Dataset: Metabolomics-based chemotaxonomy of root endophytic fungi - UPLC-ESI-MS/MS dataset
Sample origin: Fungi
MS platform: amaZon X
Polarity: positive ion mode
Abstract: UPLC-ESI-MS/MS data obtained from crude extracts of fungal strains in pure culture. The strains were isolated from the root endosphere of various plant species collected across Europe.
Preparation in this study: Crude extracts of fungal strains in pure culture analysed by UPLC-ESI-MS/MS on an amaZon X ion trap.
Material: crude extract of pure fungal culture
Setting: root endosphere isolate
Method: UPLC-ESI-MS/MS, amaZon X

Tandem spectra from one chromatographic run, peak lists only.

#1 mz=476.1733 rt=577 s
strong (>30%): 440.222 458.195
medium (5-30%): 422.219 438.225 439.180 441.192 456.234 457.212 459.186
weak (<5%): 420.237

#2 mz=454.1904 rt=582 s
strong (>30%): 241.135 420.181 436.181 438.199
medium (5-30%): 283.132 402.154 418.180 419.213 434.153 437.153

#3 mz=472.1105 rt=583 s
strong (>30%): 438.206 439.204
medium (5-30%): 241.171 402.190 420.198 421.166 440.203 452.157 454.199 455.166

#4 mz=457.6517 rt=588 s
strong (>30%): 420.198 438.212 440.210
medium (5-30%): 241.160 402.174 421.206 422.213 423.243 439.208 441.226

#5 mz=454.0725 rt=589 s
strong (>30%): 434.184 436.198
medium (5-30%): 239.227 241.150 257.190 283.135 398.136 418.166 437.146 438.130

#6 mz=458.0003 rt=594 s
strong (>30%): 440.197
medium (5-30%): 422.202 423.208 438.221 441.165
weak (<5%): 269.143

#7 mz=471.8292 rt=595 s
strong (>30%): 239.128 257.140 364.188 382.161 400.198 418.145 420.137 436.183 438.201 454.181

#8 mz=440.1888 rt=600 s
strong (>30%): 420.214 422.162
medium (5-30%): 172.058 241.153 243.218 251.191 269.147 404.183 421.176 423.176

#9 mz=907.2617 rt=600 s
strong (>30%): 436.171 454.186
medium (5-30%): 398.152 400.159 418.136
weak (<5%): 457.543 462.264

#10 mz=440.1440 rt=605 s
strong (>30%): 422.218
medium (5-30%): 172.041 241.136 243.158 251.165 269.164 404.194 412.220 420.191 423.195

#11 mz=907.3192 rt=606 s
strong (>30%): 452.191 454.210 462.186 463.237
medium (5-30%): 398.133 436.217 453.196 464.152 465.176 887.305

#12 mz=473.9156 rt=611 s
strong (>30%): 436.235 438.207 454.245 456.188
medium (5-30%): 269.175 437.243 439.230 440.233 455.262 457.171

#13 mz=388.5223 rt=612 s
strong (>30%): 370.101
medium (5-30%): 326.083 327.093 352.112 371.114
weak (<5%): 334.130 353.149

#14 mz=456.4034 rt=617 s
strong (>30%): 420.203 422.230 438.217 440.183
medium (5-30%): 172.075 402.195 421.252 436.245 437.241 439.184

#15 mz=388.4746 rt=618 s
strong (>30%): 370.123
medium (5-30%): 326.112 341.148 351.085 352.038 353.030 355.209 369.130 371.112 372.312

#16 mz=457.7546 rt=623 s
strong (>30%): 422.218 440.207
medium (5-30%): 269.158 423.243 438.209 441.169
weak (<5%): 196.039 227.167 306.095 439.183

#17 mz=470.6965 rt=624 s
strong (>30%): 420.205 438.195 452.197
medium (5-30%): 172.034 402.172 421.207 436.194 439.175 440.218 454.203

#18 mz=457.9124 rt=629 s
strong (>30%): 438.225 440.220
medium (5-30%): 422.219 423.244 439.271 441.211
weak (<5%): 195.989 227.234 269.159 420.183

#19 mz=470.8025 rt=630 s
strong (>30%): 436.245 438.207 454.206
medium (5-30%): 269.171 420.214 421.183 434.214 439.177 452.202 453.199

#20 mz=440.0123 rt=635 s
strong (>30%): 420.173 422.205
medium (5-30%): 241.148 243.174 251.156 269.127 404.184 412.194 421.265 423.215

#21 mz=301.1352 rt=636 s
strong (>30%): 241.174 242.178 245.026 269.152 282.201 283.209
medium (5-30%): 251.022 265.147 280.335 281.965

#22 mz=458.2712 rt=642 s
strong (>30%): 440.206 441.213
medium (5-30%): 269.154 422.209 423.218
weak (<5%): 243.177 438.260 439.246

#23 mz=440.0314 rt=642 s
strong (>30%): 420.178 422.201
medium (5-30%): 172.032 239.147 243.136 251.093 269.195 404.193 421.187 423.206

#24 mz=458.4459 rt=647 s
strong (>30%): 422.201 440.203
medium (5-30%): 243.151 269.126 423.222 441.196
weak (<5%): 270.181 424.206 442.197

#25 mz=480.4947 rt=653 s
strong (>30%): 462.173
medium (5-30%): 237.961 444.202 463.160 464.218
weak (<5%): 445.170 461.187

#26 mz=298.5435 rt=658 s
strong (>30%): 182.931 279.230
medium (5-30%): 127.084 183.100 251.177 268.182
weak (<5%): 262.237

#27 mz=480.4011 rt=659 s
strong (>30%): 462.209
medium (5-30%): 194.036 237.934 238.956 463.176 464.172
weak (<5%): 227.112 398.024 444.278 446.188

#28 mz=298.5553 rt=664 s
strong (>30%): 183.172 184.178 262.085 265.991 280.240 281.084
medium (5-30%): 197.147 201.052 253.271 282.272

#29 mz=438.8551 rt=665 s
strong (>30%): 420.179 421.200 422.195
medium (5-30%): 239.164 241.155 267.176 269.160 402.147 404.203 410.167

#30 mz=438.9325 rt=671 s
strong (>30%): 422.189
medium (5-30%): 154.066 172.042 227.177 239.139 251.178 269.144 404.190 420.206 421.224

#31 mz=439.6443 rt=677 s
strong (>30%): 420.189 422.205
medium (5-30%): 172.066 239.184 241.200 251.157 402.220 404.189 421.185 423.179

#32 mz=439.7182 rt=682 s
strong (>30%): 420.169 422.205
medium (5-30%): 227.137 241.159 251.176 269.196 402.198 404.157 421.195 423.150

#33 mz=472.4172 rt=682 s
strong (>30%): 422.201 440.203
medium (5-30%): 227.161 256.046 423.233 441.186 454.207 455.177
weak (<5%): 404.190 436.163

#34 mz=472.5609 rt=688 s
strong (>30%): 422.228 440.217
medium (5-30%): 227.143 423.208 438.177 439.239 441.212 454.219 455.258
weak (<5%): 256.052

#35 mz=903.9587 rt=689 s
strong (>30%): 462.219
medium (5-30%): 463.184 531.239 717.373
weak (<5%): 371.132 461.208 464.196 532.187 718.347 743.370

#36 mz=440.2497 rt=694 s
strong (>30%): 422.162
medium (5-30%): 172.000 197.987 227.188 269.163 404.197 423.194
weak (<5%): 215.978 241.138 405.204

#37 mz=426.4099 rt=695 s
strong (>30%): 408.164
medium (5-30%): 154.029 172.031 195.988 211.112 213.148 237.137 255.134 390.198 409.172

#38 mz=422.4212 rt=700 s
strong (>30%): 251.145 404.185 405.156
medium (5-30%): 225.116 239.130 252.119 354.090 366.158 386.174 387.173

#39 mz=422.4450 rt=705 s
strong (>30%): 251.149 404.189 405.183
medium (5-30%): 172.046 225.120 239.113 252.142 376.167 386.155 387.175

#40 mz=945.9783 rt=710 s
strong (>30%): 531.252 717.411 885.512
medium (5-30%): 371.186 532.231 718.322 783.452 785.392 841.568 886.478

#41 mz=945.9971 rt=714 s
strong (>30%): 531.229 717.371 885.518
medium (5-30%): 371.174 532.235 718.431 783.502 785.500 841.520 886.536

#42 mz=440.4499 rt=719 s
strong (>30%): 422.185 423.212
medium (5-30%): 172.062 196.080 225.174 227.150 251.116 252.099 269.187 404.226

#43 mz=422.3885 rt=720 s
strong (>30%): 251.141 404.189 405.200
medium (5-30%): 225.133 239.159 252.130 294.081 376.169 386.128 387.160

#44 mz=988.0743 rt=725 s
strong (>30%): 573.255 574.232 759.386 927.516
medium (5-30%): 413.134 760.413 767.431 827.416 883.472 928.457

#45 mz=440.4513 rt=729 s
strong (>30%): 422.201
medium (5-30%): 154.055 172.063 225.166 227.189 251.152 269.166 404.193 405.215 423.196

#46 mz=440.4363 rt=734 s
strong (>30%): 227.150 422.186
medium (5-30%): 153.998 172.047 225.109 226.108 251.104 404.173 405.177 423.216

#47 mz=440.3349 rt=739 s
strong (>30%): 227.166 420.230 422.206
medium (5-30%): 172.021 225.148 251.134 269.126 404.160 421.193 423.176

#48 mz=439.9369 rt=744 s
strong (>30%): 227.130 420.198 422.208
medium (5-30%): 172.053 225.162 251.171 402.199 404.205 421.199 423.196

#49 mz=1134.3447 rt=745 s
strong (>30%): 575.274 576.242 761.421 947.571
medium (5-30%): 371.154 762.431 929.536 930.577 948.525 971.665

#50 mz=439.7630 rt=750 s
strong (>30%): 227.147 420.193 422.195
medium (5-30%): 172.038 225.105 251.147 402.169 404.163 421.216 423.215

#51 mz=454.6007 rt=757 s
strong (>30%): 436.214
medium (5-30%): 186.080 198.020 227.151 240.039 241.154 251.097 269.155 404.168 437.202

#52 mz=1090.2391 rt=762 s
strong (>30%): 531.245 717.367 903.510
medium (5-30%): 371.111 532.241 581.292 718.362 904.491 927.643 929.520

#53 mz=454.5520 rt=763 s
strong (>30%): 422.170 436.227
medium (5-30%): 154.038 186.050 227.151 251.159 269.162 425.260 437.202 438.198

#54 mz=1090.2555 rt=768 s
strong (>30%): 531.233 717.359 903.513
medium (5-30%): 371.197 532.241 557.279 718.351 904.492 927.616 929.532

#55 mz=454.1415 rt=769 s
strong (>30%): 436.224 437.252
medium (5-30%): 186.063 225.107 227.167 251.146 269.164 404.192 434.205 435.160

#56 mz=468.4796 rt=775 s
strong (>30%): 450.237
medium (5-30%): 172.030 252.041 253.166 255.181 279.175 280.164 297.184 432.207 451.258

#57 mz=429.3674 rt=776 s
strong (>30%): 393.283 411.242
medium (5-30%): 285.129 287.167 309.261 365.308 383.247 394.265 410.282 412.302

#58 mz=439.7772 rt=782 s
strong (>30%): 227.148 422.181
medium (5-30%): 172.036 225.158 251.120 402.201 404.168 405.131 420.216 423.183

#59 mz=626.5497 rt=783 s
strong (>30%): 229.081 485.185 545.205 545.704 546.124 610.418
medium (5-30%): 457.145 485.684 544.237 603.353

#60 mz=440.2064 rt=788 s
strong (>30%): 422.190
medium (5-30%): 172.049 225.137 227.153 251.155 269.155 404.161 405.173 420.192 423.179

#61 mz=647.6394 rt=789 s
strong (>30%): 187.021 204.983 229.087 457.252 485.162 545.198 545.724 633.197 635.193 638.204

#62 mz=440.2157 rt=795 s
strong (>30%): 422.194
medium (5-30%): 172.022 196.008 225.143 227.148 251.118 252.074 404.156 420.204 423.218

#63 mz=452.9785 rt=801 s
strong (>30%): 312.348 434.195 436.221
medium (5-30%): 227.180 251.142 269.198 310.352 313.328 402.169 435.217

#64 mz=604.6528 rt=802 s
strong (>30%): 229.045 523.210 523.697 589.175 590.142 591.145
medium (5-30%): 457.099 463.211 524.162 552.212

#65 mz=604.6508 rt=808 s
strong (>30%): 229.045 523.204 523.704 589.167 591.116
medium (5-30%): 337.318 522.156 552.178 573.194 587.242

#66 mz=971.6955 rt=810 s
strong (>30%): 457.236 953.459 954.468
medium (5-30%): 337.255 397.207 497.289 565.253 566.352 793.481 911.430

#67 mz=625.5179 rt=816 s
strong (>30%): 187.015 229.093 523.263 573.227 574.225 589.153
medium (5-30%): 457.198 573.773 591.244 607.126

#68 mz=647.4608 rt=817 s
strong (>30%): 385.209 441.238 442.237 591.356
medium (5-30%): 235.056 347.142 592.311 628.306 629.346 630.319

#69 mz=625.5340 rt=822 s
strong (>30%): 187.013 229.044 523.219 524.178 573.238 574.252 589.215 607.325
medium (5-30%): 457.172 465.299

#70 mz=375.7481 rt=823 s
strong (>30%): 249.119 251.123
medium (5-30%): 209.127 211.125 223.110 250.116 252.147 277.110 291.119 305.174

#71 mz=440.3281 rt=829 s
strong (>30%): 422.189 423.189
medium (5-30%): 172.037 225.123 226.073 227.140 251.142 252.092 269.097 404.161

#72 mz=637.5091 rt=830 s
strong (>30%): 339.219 536.253 599.398 618.261 619.289 620.315
medium (5-30%): 425.054 459.770 603.428 626.650

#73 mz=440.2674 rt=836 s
strong (>30%): 422.206
medium (5-30%): 172.059 225.132 227.150 251.156 269.137 404.188 405.197 420.189 423.214

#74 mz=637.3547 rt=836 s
strong (>30%): 321.236 337.197 339.209 619.341
medium (5-30%): 575.476 592.197 618.318 620.422 621.244 635.418

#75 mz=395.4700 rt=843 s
strong (>30%): 251.182 293.197 311.206 377.298 378.305
medium (5-30%): 241.148 269.186 307.199 312.205 325.183

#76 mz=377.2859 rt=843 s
strong (>30%): 157.124 159.078 171.083 197.078 249.095 251.146 253.131 293.175
medium (5-30%): 185.062 252.135

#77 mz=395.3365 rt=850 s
strong (>30%): 311.183 375.289 376.304 377.309
medium (5-30%): 251.145 267.154 269.159 293.133 307.220 325.190

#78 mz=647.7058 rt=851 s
strong (>30%): 385.184 441.258 591.343
medium (5-30%): 235.054 291.068 329.117 386.180 442.241 592.342 629.336

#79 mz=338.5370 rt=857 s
strong (>30%): 134.068 267.137
medium (5-30%): 135.059 226.070 252.191 266.188 268.173 281.146 282.134
weak (<5%): 105.969

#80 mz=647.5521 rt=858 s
strong (>30%): 385.206 441.239 591.343
medium (5-30%): 291.031 329.128 347.164 386.171 442.261 592.374 629.386

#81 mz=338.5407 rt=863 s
strong (>30%): 134.093 266.164 267.143
medium (5-30%): 135.042 210.098 226.185 268.136 280.209 281.154 282.226

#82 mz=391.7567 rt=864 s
strong (>30%): 148.973 279.061 375.267
medium (5-30%): 113.038 149.988 166.974 260.073 267.096
weak (<5%): 249.088 259.751

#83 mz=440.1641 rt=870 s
strong (>30%): 422.190
medium (5-30%): 172.055 225.142 227.127 239.167 251.160 269.174 404.198 420.151 423.204

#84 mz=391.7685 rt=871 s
strong (>30%): 148.984 279.090
medium (5-30%): 113.053 149.993 167.001 260.851 268.128 269.181 278.204 280.096

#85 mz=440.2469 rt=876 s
strong (>30%): 422.192 423.229
medium (5-30%): 172.044 225.134 227.175 251.130 252.068 269.163 404.197 420.193

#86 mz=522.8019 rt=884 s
strong (>30%): 270.294 298.349
medium (5-30%): 268.211 271.300
weak (<5%): 405.312 413.105 423.304 479.208 505.306 506.489

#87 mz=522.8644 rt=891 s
strong (>30%): 270.334 298.325 505.250 506.234
medium (5-30%): 271.313 299.356 461.321 463.315 503.237 504.347

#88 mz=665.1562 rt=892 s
strong (>30%): 367.047 445.280
medium (5-30%): 323.016 368.096 383.218 446.300 507.234 551.272 607.304 663.474

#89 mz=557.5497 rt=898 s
strong (>30%): 555.426
medium (5-30%): 323.192 337.272 390.209 431.154 432.122 513.242 529.648 539.487 550.178

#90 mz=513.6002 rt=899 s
strong (>30%): 511.387
medium (5-30%): 311.135 437.222 482.189 495.042
weak (<5%): 313.153 326.195 339.238 469.380 483.043

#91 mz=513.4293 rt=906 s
strong (>30%): 256.169 482.125 511.371
medium (5-30%): 214.173 283.195 327.146 467.329 483.101 494.176 495.189

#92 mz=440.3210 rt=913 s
strong (>30%): 422.205
medium (5-30%): 154.019 172.025 225.111 227.109 251.150 252.090 269.196 404.215 423.206

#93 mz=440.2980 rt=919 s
strong (>30%): 422.200
medium (5-30%): 172.029 225.125 227.134 251.141 252.057 269.145 404.145 420.225 423.167

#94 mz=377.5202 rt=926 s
strong (>30%): 251.151 293.182
medium (5-30%): 183.115 197.084 252.164 253.122 283.183 294.197 297.177 307.203

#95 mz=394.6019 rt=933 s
strong (>30%): 134.097 322.182 323.234
medium (5-30%): 135.047 324.294
weak (<5%): 252.137 282.197 308.278

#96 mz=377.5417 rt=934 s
strong (>30%): 251.135 293.188
medium (5-30%): 195.052 252.141 253.177 269.156 283.172 294.215 297.227 307.187

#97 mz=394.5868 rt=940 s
strong (>30%): 134.095 268.132 322.211 323.187
medium (5-30%): 135.123 267.120 269.154 324.214 335.219 336.197

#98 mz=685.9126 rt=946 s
strong (>30%): 423.368 445.303 487.303 534.242 597.298 634.803 640.339 652.523 661.772 681.366

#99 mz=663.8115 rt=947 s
strong (>30%): 551.296 552.267 607.302
medium (5-30%): 495.244 496.258 553.248 608.289
weak (<5%): 497.215

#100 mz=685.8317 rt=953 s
strong (>30%): 349.219 431.257 489.238 515.410 641.321 647.338 651.349 667.563 668.372 683.349

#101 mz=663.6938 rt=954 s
strong (>30%): 551.294 552.297 607.314 608.273
medium (5-30%): 495.276 496.271 609.366
weak (<5%): 497.197 549.238 553.315

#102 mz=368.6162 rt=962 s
strong (>30%): 312.299
medium (5-30%): 186.116 256.311 313.359
weak (<5%): 131.145 200.194 268.068 311.240 324.192 349.233

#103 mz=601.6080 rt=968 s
strong (>30%): 349.131 555.344 599.463
medium (5-30%): 317.190 350.127 357.255 358.243 459.365 545.394 556.274

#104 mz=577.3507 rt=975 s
strong (>30%): 357.246
medium (5-30%): 278.990 358.220 419.213 437.198 575.400
weak (<5%): 295.158 359.181 438.146 559.382

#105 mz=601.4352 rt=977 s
strong (>30%): 555.339 556.344 599.411
medium (5-30%): 349.192 357.264 358.240 459.152 543.235 582.249 583.326

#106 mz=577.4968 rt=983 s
strong (>30%): 357.236
medium (5-30%): 278.998 358.241 437.193 438.160 575.407
weak (<5%): 295.224 359.184 419.171

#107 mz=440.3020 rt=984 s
strong (>30%): 422.210
medium (5-30%): 172.021 225.131 227.116 251.148 269.114 404.174 420.158 421.276 423.175

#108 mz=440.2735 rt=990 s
strong (>30%): 422.220
medium (5-30%): 154.022 172.023 225.103 227.153 251.165 252.054 269.155 404.209 423.190

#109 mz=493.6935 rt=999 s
strong (>30%): 381.210
medium (5-30%): 269.070 382.174
weak (<5%): 199.236 264.235 383.237 462.228 474.442 476.118 477.427

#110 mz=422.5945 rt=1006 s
strong (>30%): 134.065 336.239 337.224
medium (5-30%): 148.088 296.238 322.238 338.258 350.282 351.231
weak (<5%): 404.190

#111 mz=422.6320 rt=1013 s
strong (>30%): 336.247 337.251
medium (5-30%): 134.089 148.056 296.211 322.261 338.267 350.234 351.259
weak (<5%): 323.231

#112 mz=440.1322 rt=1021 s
strong (>30%): 422.169
medium (5-30%): 172.038 225.096 227.184 251.160 269.135 312.175 404.205 420.181 423.206

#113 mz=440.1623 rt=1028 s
strong (>30%): 422.179
medium (5-30%): 225.127 227.149 251.154 269.149 312.219 404.145 420.184 421.253 423.176

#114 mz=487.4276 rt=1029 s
strong (>30%): 305.081 306.060 437.363 439.433 441.261 467.325 468.315 469.141 471.280 485.272

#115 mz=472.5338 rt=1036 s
strong (>30%): 332.167
medium (5-30%): 306.137 333.173 346.177 374.219 400.298 414.237 416.312 429.305 430.306

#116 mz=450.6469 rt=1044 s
strong (>30%): 134.106 190.093 306.154 312.359 322.163 323.202
medium (5-30%): 337.112 338.296 378.351 394.267

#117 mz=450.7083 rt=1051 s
strong (>30%): 134.044 190.164 312.304 322.167 337.058 432.362
medium (5-30%): 306.175 325.227 378.235 379.279

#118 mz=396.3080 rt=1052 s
strong (>30%): 130.171 134.086 340.328
medium (5-30%): 269.128 322.171 323.264 341.383 349.228 377.231 394.337
